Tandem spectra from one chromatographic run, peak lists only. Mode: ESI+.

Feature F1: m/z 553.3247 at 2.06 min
# Dominant (above 50% of base peak)
244.1306
# Major (20-50%)
211.1444
# Minor (5-20%)
147.0760, 183.1494, 245.1319, 227.1026, 197.1299

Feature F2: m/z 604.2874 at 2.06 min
# Dominant (above 50% of base peak)
326.1728, 261.1236, 227.1022, 169.1339, 489.2335, 233.1294, 197.1279, 360.1943
# Major (20-50%)
136.0751, 441.2358
# Minor (5-20%)
490.2389, 229.1170, 604.2956, 262.1270, 461.2365, 245.1139, 327.1738, 228.1045, 442.2339, 342.1763, 361.1930, 234.1288

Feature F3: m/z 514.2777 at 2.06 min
# Dominant (above 50% of base peak)
415.2180, 284.1238
# Major (20-50%)
243.1355, 155.0814, 169.1327, 256.1278, 187.0710
# Minor (5-20%)
302.1312, 197.1287, 285.1298, 383.1955, 159.0782, 127.0868, 416.2185, 254.1538, 229.1520, 70.0633, 397.2094, 261.1422, 318.1656, 355.1985, 369.2167

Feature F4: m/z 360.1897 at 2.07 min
# Dominant (above 50% of base peak)
229.1558
# Minor (5-20%)
104.0525, 230.1581, 263.1348, 70.0632, 217.1326, 201.1130, 183.1471, 247.1077, 264.1498
# Trace (below 5%)
185.1064, 120.0791

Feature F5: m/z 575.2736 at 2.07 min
# Dominant (above 50% of base peak)
428.2138, 331.1585, 217.1319, 245.1280
# Major (20-50%)
226.1169, 120.0808
# Minor (5-20%)
234.1085, 429.2154, 332.1670, 218.1357, 70.0643, 198.1220, 314.1337, 246.1319, 342.1796, 216.1003, 195.1154, 98.0607, 229.1538, 442.2391
# Trace (below 5%)
199.0712, 126.0544

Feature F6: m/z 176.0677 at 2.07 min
# Dominant (above 50% of base peak)
159.0676
# Minor (5-20%)
176.0709, 158.0598, 130.0638, 160.0711, 120.0468
# Trace (below 5%)
162.0580

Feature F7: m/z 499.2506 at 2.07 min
# Dominant (above 50% of base peak)
474.2100, 217.1153
# Major (20-50%)
346.1510, 475.2059, 363.1806, 191.0784, 318.1491, 314.1665, 70.0637, 181.1008, 218.1209, 213.1140, 110.0712, 266.1185
# Minor (5-20%)
152.0727, 199.1101, 183.1155, 328.6737, 446.2027, 296.1584, 187.1117, 345.1694

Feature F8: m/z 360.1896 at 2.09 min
# Dominant (above 50% of base peak)
229.1545
# Minor (5-20%)
230.1590, 104.0530, 70.0638, 183.1507, 181.0961
# Trace (below 5%)
201.1036, 263.1358

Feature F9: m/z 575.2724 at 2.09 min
# Dominant (above 50% of base peak)
428.2148, 217.1325, 245.1301, 331.1613
# Major (20-50%)
226.1181, 120.0804, 429.2139
# Minor (5-20%)
234.1058, 314.1344, 246.1286, 198.1238, 216.0988, 332.1624, 218.1362, 195.1114, 470.2390, 323.1751, 126.0547, 70.0647, 342.1837

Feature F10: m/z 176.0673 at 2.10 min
# Dominant (above 50% of base peak)
159.0685
# Minor (5-20%)
160.0675, 130.0651, 174.0915, 158.0543, 120.0410
# Trace (below 5%)
92.0273, 95.0432, 118.0643

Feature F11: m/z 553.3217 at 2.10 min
# Dominant (above 50% of base peak)
244.1293
# Major (20-50%)
211.1423, 229.1530, 183.1502
# Minor (5-20%)
230.1145, 147.0764, 212.1050, 245.1227, 309.1477, 440.2507, 326.1921, 184.1165, 343.2026
# Trace (below 5%)
196.0768, 213.1145, 197.1315, 227.1119, 228.1323, 70.0639

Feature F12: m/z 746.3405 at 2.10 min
# Dominant (above 50% of base peak)
244.1636, 217.1357
# Major (20-50%)
682.3619, 259.0752, 356.1223
# Minor (5-20%)
226.1508, 229.1564, 683.3598, 488.2827, 475.2018, 167.0831, 147.1152, 230.1092, 416.2047, 293.1166, 742.3755, 195.0753, 215.1408, 655.3347, 285.1182, 489.2831, 70.0698

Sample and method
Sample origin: Pseudomonas aeruginosa
Acquired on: microTOF LC
Sample: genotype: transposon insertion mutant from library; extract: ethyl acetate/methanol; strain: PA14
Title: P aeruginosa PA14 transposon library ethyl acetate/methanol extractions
